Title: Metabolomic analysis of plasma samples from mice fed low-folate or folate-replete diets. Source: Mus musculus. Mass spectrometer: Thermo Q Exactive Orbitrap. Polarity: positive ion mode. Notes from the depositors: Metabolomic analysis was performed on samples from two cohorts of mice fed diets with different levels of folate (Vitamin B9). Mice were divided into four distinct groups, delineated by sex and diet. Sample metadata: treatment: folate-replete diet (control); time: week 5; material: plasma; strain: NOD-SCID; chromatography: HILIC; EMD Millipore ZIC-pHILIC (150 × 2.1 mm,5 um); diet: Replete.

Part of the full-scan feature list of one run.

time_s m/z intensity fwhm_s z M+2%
1031 207.124 9.1e4 57 - -
1031 163.075 7.9e4 68 - -
1031 300.885 7.8e4 33 - -
1031 674.230 7.3e4 12 - -
1031 178.123 7.2e4 7 - -
1031 318.938 6.8e4 5 - -
1031 126.066 6.4e4 21 - -
1032 198.001 1.4e5 161 - -
1032 172.153 1.0e5 384 - -
1032 82.014 6.2e4 12 - -
1034 404.858 8.5e4 29 - -
1034 202.069 8.0e4 29 - -
1036 236.073 3.5e5 155 - -
1036 233.915 1.3e5 135 - -
1036 438.841 1.1e5 86 - -
1036 91.075 1.1e5 426 - -
1037 215.094 1.7e5 156 - -
1037 452.880 1.3e5 112 - -
1037 74.096 1.2e5 296 - -
1037 129.066 7.6e4 40 - -
1037 231.124 7.2e4 10 - -
1038 251.054 2.1e5 118 - -
1038 97.040 6.9e4 45 - -
1038 384.220 6.4e4 12 - -
1040 244.933 9.9e4 146 - -
1041 235.913 1.2e5 133 - -
1041 300.885 9.8e4 13 - -
1041 421.173 8.8e4 47 - -
1042 297.960 9.4e4 70 - -
1043 135.096 2.0e5 82 - -
1043 164.930 1.1e5 76 - -
1043 115.075 7.7e4 27 - -
1044 257.149 1.3e5 196 - -
1044 781.863 9.5e4 11 - -
1044 422.868 8.1e4 51 - -
1044 120.024 7.3e4 44 - -
1044 136.950 7.2e4 8 - -
1044 151.097 6.7e4 11 - -
1044 109.076 6.5e4 7 - -
1046 74.068 1.9e5 506 - -
1047 140.959 6.0e4 11 - -
1048 213.094 1.9e5 111 - -
1048 103.955 1.1e5 281 - -
1048 135.108 6.9e4 12 - -
1049 212.087 2.2e5 29 - -
1049 195.123 8.4e4 33 - -
1049 331.002 8.0e4 21 - -
1049 153.132 7.7e4 28 - -
1050 374.903 2.6e5 118 - -
1050 218.936 7.3e4 12 - -
1050 240.142 7.0e4 25 - -
1052 202.180 2.3e5 275 - -
1052 119.040 6.1e4 19 - -
1052 82.014 6.0e4 16 - -
1053 212.081 1.0e5 11 - -
1053 781.709 6.8e4 8 - -
1053 198.112 6.4e4 7 - -
1054 128.082 8.0e4 17 - -
1054 99.055 5.3e4 11 - -
1055 170.118 6.4e4 17 - -
1057 119.090 6.9e4 57 - -
1058 296.926 1.5e5 50 - -
1059 212.081 1.3e5 7 - -
1059 212.178 9.9e4 16 - -
1060 445.164 2.7e5 92 - -
1061 125.090 6.8e4 19 - -
1063 144.927 6.0e5 52 - -
1063 186.944 2.1e5 51 - -
1063 202.922 1.7e5 62 - -
1063 202.934 8.7e4 11 - -
1063 202.069 7.4e4 7 - -
1063 137.096 6.2e4 11 - -
1064 226.937 1.3e5 12 - -
1064 186.912 7.3e4 12 - -
1065 250.892 1.9e5 13 - -
1065 268.893 1.4e5 21 - -
1065 356.856 1.1e5 13 - -
1065 308.886 1.0e5 6 - -
1065 266.915 9.1e4 35 - -
1065 374.857 7.8e4 6 - -
1065 116.115 7.7e4 13 - -
1066 292.908 1.2e5 14 - -
1066 317.997 5.8e4 6 - -
1067 135.097 1.4e5 8 - -
1067 396.848 1.1e5 7 - -
1069 405.199 4.0e5 147 1 -
1069 212.108 1.7e5 7 - -
1069 149.060 1.3e5 243 - -
1069 175.090 9.4e4 184 - -
1069 249.185 9.1e4 142 - -
1069 251.047 7.9e4 17 - -
1069 124.039 6.4e4 11 - -
1070 331.002 7.4e4 7 - -
1071 80.049 8.6e4 116 - -
1071 190.050 8.3e4 12 - -
1072 645.810 1.3e5 26 - -
1072 123.055 1.2e5 326 - -
1072 192.131 1.1e5 333 - -
1072 643.837 1.0e5 9 - -
1073 780.800 1.5e5 25 - -
